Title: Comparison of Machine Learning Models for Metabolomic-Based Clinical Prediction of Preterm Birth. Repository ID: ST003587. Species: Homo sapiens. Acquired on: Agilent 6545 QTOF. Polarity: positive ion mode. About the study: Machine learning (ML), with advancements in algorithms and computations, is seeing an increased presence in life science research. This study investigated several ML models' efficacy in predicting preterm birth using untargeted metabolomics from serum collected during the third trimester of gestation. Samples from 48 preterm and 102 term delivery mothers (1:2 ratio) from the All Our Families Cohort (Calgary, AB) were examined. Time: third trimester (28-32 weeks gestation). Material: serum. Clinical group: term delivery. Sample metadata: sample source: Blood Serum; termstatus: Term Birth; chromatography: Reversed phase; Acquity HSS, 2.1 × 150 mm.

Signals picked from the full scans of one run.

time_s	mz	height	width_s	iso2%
402	247.130	1.9e3	8	-
402	285.166	1.6e3	9	-
402	311.145	1.0e3	8	-
402	192.135	7.4e2	4	-
402	313.161	4.9e3	5	-
402	653.406	4.6e3	9	-
402	375.233	3.0e3	5	-
403	252.121	1.2e3	4	-
403	122.964	9.5e2	78	-
403	248.129	8.0e2	4	-
403	697.433	2.9e3	9	-
403	360.211	2.7e3	9	-
404	382.224	3.7e3	8	-
404	271.114	2.2e3	6	-
404	84.960	1.8e3	83	-
404	263.161	1.3e3	5	-
405	207.098	4.6e3	4	-
405	238.141	1.6e3	4	-
405	301.161	1.4e3	3	-
405	142.976	9.9e2	43	-
405	208.133	1.6e3	6	-
405	741.458	1.6e3	9	-
406	340.210	5.1e3	3	-
406	269.171	1.6e3	4	-
406	406.218	1.3e3	9	-
406	382.725	1.3e3	8	-
406	404.738	1.3e3	9	-
406	274.182	9.6e2	3	-
407	297.130	3.4e3	4	-
407	237.145	3.1e3	4	-
407	261.108	1.4e3	4	-
407	323.181	1.1e3	5	-
407	785.484	8.0e2	9	-
407	329.191	1.7e3	8	-
407	419.259	1.6e3	8	-
407	257.171	8.8e2	5	-
407	237.109	1.9e3	9	-
407	334.236	1.4e3	3	-
407	227.125	1.2e3	5	-
407	91.546	9.3e2	4	-
408	404.237	3.7e3	8	-
408	158.153	1.5e3	6	-
408	123.080	7.9e2	18	-
408	426.250	3.2e3	8	-
408	142.122	1.5e3	4	-
408	112.059	1.2e3	3	-
408	267.120	2.5e3	4	-
408	399.198	8.3e2	4	-
409	178.123	1.2e3	4	-
409	256.205	9.6e2	4	-
409	200.104	9.0e2	3	-
409	448.764	1.2e3	9	-
409	210.146	1.1e3	4	-
409	345.187	1.1e3	5	-
409	249.145	3.5e3	4	-
409	217.081	1.8e3	4	-
409	426.751	1.3e3	9	-
410	277.104	2.8e3	3	-
410	126.549	1.9e3	4	-
410	155.106	1.2e3	4	-
410	585.269	1.0e3	4	-
410	339.176	1.3e3	5	-
410	463.285	8.5e2	7	-
410	247.153	7.2e2	3	-
411	448.263	2.9e3	8	-
411	223.112	1.9e3	6	-
411	370.257	1.6e3	3	-
411	292.189	1.4e3	5	-
411	219.174	1.0e3	4	-
411	164.077	9.6e2	3	-
411	205.120	8.9e2	7	-
411	211.596	7.6e2	6	-
411	289.200	7.3e2	4	-
411	177.089	9.6e2	5	-
411	271.189	9.2e2	4	-
411	467.798	7.7e2	7	-
412	277.140	3.3e3	5	-
412	470.276	2.3e3	8	-
413	327.176	4.7e3	6	-
413	389.213	1.2e3	8	-
413	315.176	1.1e3	5	-
413	373.218	8.4e2	8	-
413	325.161	7.2e2	10	-
414	264.157	2.2e3	3	-
414	492.289	1.8e3	8	-
414	417.244	7.0e2	8	-
414	263.161	3.5e3	4	-
414	337.124	2.4e3	3	-
414	349.161	8.1e2	7	-
414	301.197	3.1e3	6	-
414	238.144	2.3e3	4	-
414	262.141	8.8e2	3	-
415	514.302	1.2e3	9	-
415	295.070	1.0e3	4	-
415	293.171	9.7e2	16	-
415	162.068	7.5e2	6	-
415	153.091	2.9e3	3	-
415	282.101	2.6e3	4	-
415	195.138	2.5e3	6	-
415	271.151	1.8e3	5	-
415	287.081	1.7e3	7	-
415	355.171	1.3e3	4	-
415	458.158	1.2e3	3	-
415	309.061	9.1e2	5	-
415	97.101	8.9e2	3	-
415	411.227	7.4e2	10	-
415	121.543	7.1e2	3	-
416	157.123	4.6e3	3	-
416	112.036	3.2e3	4	-
416	203.127	3.0e3	3	-
416	142.056	2.6e3	4	-
416	471.193	2.2e3	3	-
416	302.044	1.9e3	4	-
416	107.086	1.8e3	4	-
416	307.150	1.5e3	7	-
416	465.176	1.5e3	3	-
416	212.020	9.7e2	4	-
416	149.540	7.9e2	4	-
416	332.068	7.7e2	4	-
416	202.120	7.2e2	3	-
416	132.549	5.2e3	4	-
416	135.080	2.5e3	4	-
416	288.154	2.1e3	3	-
416	298.073	1.3e3	4	-
416	230.175	1.2e3	5	-
416	91.054	1.1e3	4	-
416	274.049	8.6e2	4	-
416	133.051	7.3e2	5	-
416	209.117	3.1e3	4	-
416	490.273	1.6e3	2	-
416	433.239	1.0e3	8	-
416	180.174	9.4e2	3	-
416	536.315	9.3e2	9	-
416	162.086	8.2e2	4	-
416	326.051	7.6e2	7	-
417	223.095	2.8e3	3	-
417	198.185	2.1e3	3	-
417	167.065	9.3e2	5	-
417	241.119	1.2e3	3	-
417	261.145	8.1e2	6	-
417	283.114	8.3e2	5	-
418	158.153	1.7e3	4	-
418	423.197	1.7e3	4	-
418	293.099	9.4e2	5	-
418	331.208	9.4e2	4	-
418	328.247	8.9e2	4	-
418	163.038	1.8e3	4	-
418	279.038	1.4e3	4	-
418	355.208	1.2e3	4	-
418	268.965	1.1e3	3	-
418	270.962	9.8e2	4	-
418	477.265	7.3e2	7	-
419	217.047	1.1e3	3	-
419	316.247	2.8e3	3	-
419	193.120	4.0e3	7	-
419	324.213	1.4e3	4	-
419	367.171	1.1e3	14	-
419	249.109	9.1e2	9	-
420	337.161	4.1e3	8	-
420	158.962	4.1e3	88	-
420	161.552	9.9e2	4	-
420	165.091	7.1e2	4	-
420	223.112	1.3e3	3	-
420	276.156	7.4e2	3	-
421	237.109	2.3e3	5	-
421	295.114	4.3e3	4	-
421	209.152	1.0e3	5	-
422	299.160	7.2e2	4	-
422	253.141	1.5e3	12	-
422	381.187	1.2e3	6	-
422	96.960	8.4e2	71	-
422	186.148	2.4e3	3	-
422	173.165	1.1e3	3	-
422	483.254	1.1e3	4	-
422	337.197	8.1e2	5	-
423	91.504	1.2e3	43	-
423	535.343	1.9e3	8	-
423	447.291	1.7e3	7	-
423	175.075	1.1e3	8	-
423	580.372	7.8e2	9	-
423	233.114	1.7e3	9	-
423	101.950	1.3e3	15	-
423	491.317	1.0e3	9	-
424	119.086	7.5e2	4	-
424	292.151	3.3e3	3	-
425	579.369	2.6e3	10	-
425	223.130	1.7e3	5	-
425	189.022	1.7e3	4	-
425	421.181	1.2e3	4	-
425	214.180	8.3e2	6	-
425	236.065	7.8e2	3	-
425	274.237	3.8e3	4	-
425	235.027	9.5e2	4	-
425	151.075	7.3e2	5	-
425	221.114	1.8e3	7	-
425	133.064	1.5e3	4	-
425	230.048	1.4e3	4	-
425	191.164	1.0e3	3	-
426	279.156	3.3e3	5	-
426	623.395	3.3e3	9	-
426	253.104	1.9e3	4	-
427	667.422	3.4e3	9	-
427	711.448	2.3e3	10	-
427	585.268	1.5e3	4	-
427	285.130	1.2e3	5	-
427	284.236	1.1e3	4	-
427	182.154	9.2e2	4	-
427	211.094	7.4e2	5	-
427	223.112	1.5e3	4	-
427	251.161	1.2e3	27	-
428	107.966	8.8e2	12	-
428	128.951	1.7e3	79	-
428	333.165	7.8e2	7	-
428	351.213	7.7e2	5	-
428	367.218	2.4e3	9	-
428	327.176	1.2e3	4	-
429	389.232	3.3e3	7	-
429	422.266	7.5e2	10	-
429	411.245	3.7e3	9	-
429	292.187	1.4e3	4	-
429	270.205	8.3e2	3	-
429	407.202	7.7e2	13	-
430	433.258	3.6e3	9	-
430	755.474	1.4e3	9	-
430	799.500	1.0e3	9	-
430	121.528	8.6e2	2	-
430	142.042	8.5e2	3	-
430	430.779	8.3e2	9	-
430	455.270	3.4e3	9	-
430	209.114	2.7e3	4	-
430	145.065	1.3e3	4	-
430	205.120	1.2e3	4	-
430	583.306	8.0e2	3	-
430	444.280	7.4e2	10	-
430	537.302	1.1e3	3	-
430	398.108	8.4e2	7	-
431	381.187	4.1e3	4	-
431	359.136	3.4e3	4	-
431	404.125	7.8e2	7	-
431	239.163	4.0e3	3	-
431	382.143	2.7e3	5	-
431	171.101	2.7e3	4	-
431	328.095	2.3e3	4	-
431	158.153	2.0e3	7	-
431	376.126	1.1e3	5	-
431	381.118	8.6e2	4	-
431	117.069	8.1e2	4	-
431	107.085	7.9e2	4	-
431	284.959	7.6e2	4	-
431	329.102	2.3e3	4	-
431	125.096	2.2e3	4	-
431	615.307	2.1e3	3	-
431	609.290	1.6e3	3	-
431	602.273	1.4e3	3	-
431	221.153	1.4e3	3	-
431	185.569	1.3e3	4	-
431	889.485	1.1e3	3	-
431	603.278	1.1e3	2	-
431	209.048	1.0e3	4	-
431	203.093	9.8e2	4	-
431	243.090	7.9e2	4	-
431	331.104	7.6e2	3	-
431	575.278	7.1e2	3	-
432	320.182	2.1e3	4	-
432	292.211	1.2e3	4	-
432	300.196	9.7e2	3	-
432	169.594	9.5e2	4	-
432	279.119	9.3e2	9	-
432	452.793	7.1e2	10	-
432	477.285	2.4e3	10	-
432	521.811	8.4e2	10	-
432	369.122	8.1e2	4	-
432	373.218	3.0e3	6	-
432	499.297	2.3e3	10	-
433	535.285	7.6e2	5	-
433	324.213	2.1e3	4	-
434	421.181	1.7e3	4	-
434	339.176	1.5e3	5	-
434	477.785	1.3e3	10	-
434	626.351	1.1e3	5	-
434	499.798	1.1e3	10	-
434	648.333	7.8e2	5	-
434	488.299	1.6e3	4	-
434	466.313	1.4e3	4	-
434	313.160	1.4e3	3	-
434	543.323	1.3e3	9	-
434	285.166	1.2e3	7	-
434	277.104	9.6e2	5	-
434	353.192	9.5e2	6	-
435	521.310	1.8e3	10	-
435	330.262	1.6e3	4	-
435	391.207	1.4e3	5	-
435	309.166	4.1e3	4	-
435	233.114	1.6e3	4	-
435	565.337	9.5e2	10	-
435	375.220	2.0e3	3	-
435	531.282	1.6e3	3	-
435	230.143	1.3e3	3	-
435	253.104	7.8e2	5	-
435	371.097	7.6e2	4	-
436	127.112	5.6e3	4	-
436	345.223	4.4e3	7	-
436	57.069	2.2e3	5	-
436	188.000	2.0e3	4	-
436	313.096	1.9e3	5	-
436	248.117	9.8e2	3	-
436	190.001	9.0e2	4	-
436	246.118	8.6e2	3	-
436	364.117	7.6e2	3	-
436	320.101	4.2e3	4	-
436	172.028	3.2e3	5	-
436	521.261	2.4e3	3	-
436	490.220	1.5e3	3	-
436	291.155	1.2e3	14	-
436	411.198	8.4e2	4	-
436	175.080	8.2e2	6	-
436	150.072	1.9e3	4	-
436	170.083	1.4e3	5	-
436	109.101	1.3e3	5	-
436	538.251	9.4e2	3	-
436	327.140	8.2e2	7	-
436	587.349	7.1e2	9	-
437	265.140	1.7e3	7	-
437	255.115	1.1e3	4	-
437	440.247	8.1e2	9	-
437	249.109	2.6e3	4	-
437	386.252	2.1e3	3	-
437	283.150	9.8e2	5	-
438	321.166	1.1e3	11	-
438	191.104	9.3e2	5	-
438	265.176	3.3e3	7	-
438	499.249	1.9e3	4	-
438	410.288	9.5e2	3	-
438	157.083	9.3e2	10	-
438	433.275	3.9e3	11	-
438	295.069	1.8e3	3	-
439	247.130	3.7e3	4	-
439	219.098	1.1e3	5	-
439	418.234	9.0e2	9	-
439	462.261	7.4e2	10	-
440	477.300	2.3e3	10	-
440	346.224	1.1e3	8	-
440	193.119	1.5e3	6	-
440	329.195	2.7e3	4	-
440	167.142	8.6e2	4	-
440	185.154	8.4e2	4	-
440	337.197	7.7e2	9	-
441	521.325	1.4e3	5	-
441	204.588	8.1e2	5	-
441	90.507	2.8e3	56	-
441	499.229	1.8e3	2	-
441	159.554	1.6e3	4	-
442	163.075	5.4e3	4	-
442	239.127	5.3e3	4	-
442	323.079	1.1e3	7	-
442	390.250	1.6e3	9	-
442	105.033	1.4e3	4	-
442	206.088	9.1e2	3	-
442	391.208	1.7e3	4	-
442	355.209	1.7e3	3	-
442	69.994	1.4e3	56	-
442	216.097	1.1e3	3	-
442	296.255	1.1e3	3	-
442	169.053	8.8e2	3	-
443	311.182	3.0e3	5	-
443	199.180	2.0e3	3	-
443	271.050	1.2e3	3	-
443	210.080	9.2e2	3	-
443	355.143	7.2e2	2	-
443	221.162	1.2e3	4	-
443	186.956	1.1e3	72	-
443	243.054	9.3e2	3	-
443	70.991	7.9e2	7	-
444	205.143	1.1e3	3	-
444	338.164	1.0e3	5	-
444	87.044	8.1e2	3	-
444	158.153	7.9e2	4	-
444	239.103	8.3e2	3	-
444	301.283	8.3e2	3	-
444	231.125	7.3e2	4	-
444	332.182	3.5e3	3	-
444	230.247	1.4e3	3	-
444	175.080	1.2e3	10	-
444	342.262	7.3e2	4	-
445	263.123	3.6e3	7	-
445	237.109	9.0e2	13	-
445	563.244	8.7e2	5	-
445	278.172	7.9e2	5	-
445	309.128	5.0e3	6	-
445	367.171	3.2e3	5	-
445	57.069	3.1e3	9	-
445	299.145	8.6e2	8	-
445	565.353	7.2e2	10	-
445	357.192	1.6e3	4	-
445	226.950	9.7e2	5	-
445	315.118	7.0e2	3	-
446	459.291	5.3e3	5	-
446	188.000	3.8e3	7	-
446	248.117	3.3e3	5	-
446	325.092	1.9e3	5	-
